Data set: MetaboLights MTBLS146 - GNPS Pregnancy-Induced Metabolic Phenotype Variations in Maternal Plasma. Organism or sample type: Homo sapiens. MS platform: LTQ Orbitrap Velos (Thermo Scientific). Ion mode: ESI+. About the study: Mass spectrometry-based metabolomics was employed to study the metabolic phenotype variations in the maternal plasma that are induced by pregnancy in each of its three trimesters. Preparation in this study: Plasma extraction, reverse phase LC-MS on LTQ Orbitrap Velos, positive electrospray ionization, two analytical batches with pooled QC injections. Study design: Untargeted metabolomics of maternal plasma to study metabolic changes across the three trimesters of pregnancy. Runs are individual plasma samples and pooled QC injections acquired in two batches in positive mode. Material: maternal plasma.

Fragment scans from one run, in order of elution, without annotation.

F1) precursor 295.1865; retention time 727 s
- ++++ (> 70 %): 183.0196	232.8642
- ++ (10–30 %): 263.3140	277.3469
- + (≤ 10 %): 165.2131	218.9743	233.9125	250.9308	264.2899	265.1180

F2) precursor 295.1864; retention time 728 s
- ++++ (> 70 %): 183.0737	232.9216
- ++ (10–30 %): 263.2766	277.2652
- + (≤ 10 %): 218.9873	233.9469	250.8204	264.1870	265.1534	280.1814

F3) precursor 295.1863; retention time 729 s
- ++++ (> 70 %): 232.8618
- +++ (30–70 %): 183.0199
- ++ (10–30 %): 263.3325	265.0968
- + (≤ 10 %): 233.9032	251.1014	252.1523	253.2123	259.2607	264.3202

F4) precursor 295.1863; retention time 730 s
- ++++ (> 70 %): 232.8924
- +++ (30–70 %): 183.1761
- ++ (10–30 %): 251.1936	263.3074	265.2001
- + (≤ 10 %): 218.9374	234.0220	266.2119	267.2365	279.0357

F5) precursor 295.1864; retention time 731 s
- ++++ (> 70 %): 183.0962	232.9329
- ++ (10–30 %): 263.2685	265.1390	277.3364
- + (≤ 10 %): 233.9792	250.2520	251.0466	264.3312	267.2318

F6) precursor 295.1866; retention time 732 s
- ++++ (> 70 %): 183.0955	232.9183
- ++ (10–30 %): 250.7680	277.2758
- + (≤ 10 %): 165.2111	234.0011	252.1656	265.1960	267.3194	280.3426

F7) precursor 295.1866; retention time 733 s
- ++++ (> 70 %): 232.9273
- +++ (30–70 %): 183.0578
- ++ (10–30 %): 263.2077	265.2085	277.3139
- + (≤ 10 %): 233.9519	251.0356	252.3094	264.2039	267.2629

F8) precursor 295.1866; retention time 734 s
- ++++ (> 70 %): 232.9083
- +++ (30–70 %): 183.0603
- ++ (10–30 %): 263.2666
- + (≤ 10 %): 233.9792	249.2826	250.3057	251.0292	259.0460	265.1119	280.3403

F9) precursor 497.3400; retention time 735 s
- ++++ (> 70 %): 479.3321
- ++ (10–30 %): 185.0833
- + (≤ 10 %): 258.2407	419.4030	480.0069

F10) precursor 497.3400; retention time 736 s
- ++++ (> 70 %): 478.6828
- + (≤ 10 %): 185.1756	258.2776	480.3397

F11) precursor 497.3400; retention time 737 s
- ++++ (> 70 %): 478.6525
- ++ (10–30 %): 479.3930
- + (≤ 10 %): 185.0828	480.0563

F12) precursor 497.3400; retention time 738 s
- ++++ (> 70 %): 478.6708
- + (≤ 10 %): 185.1910	258.2508	419.3998
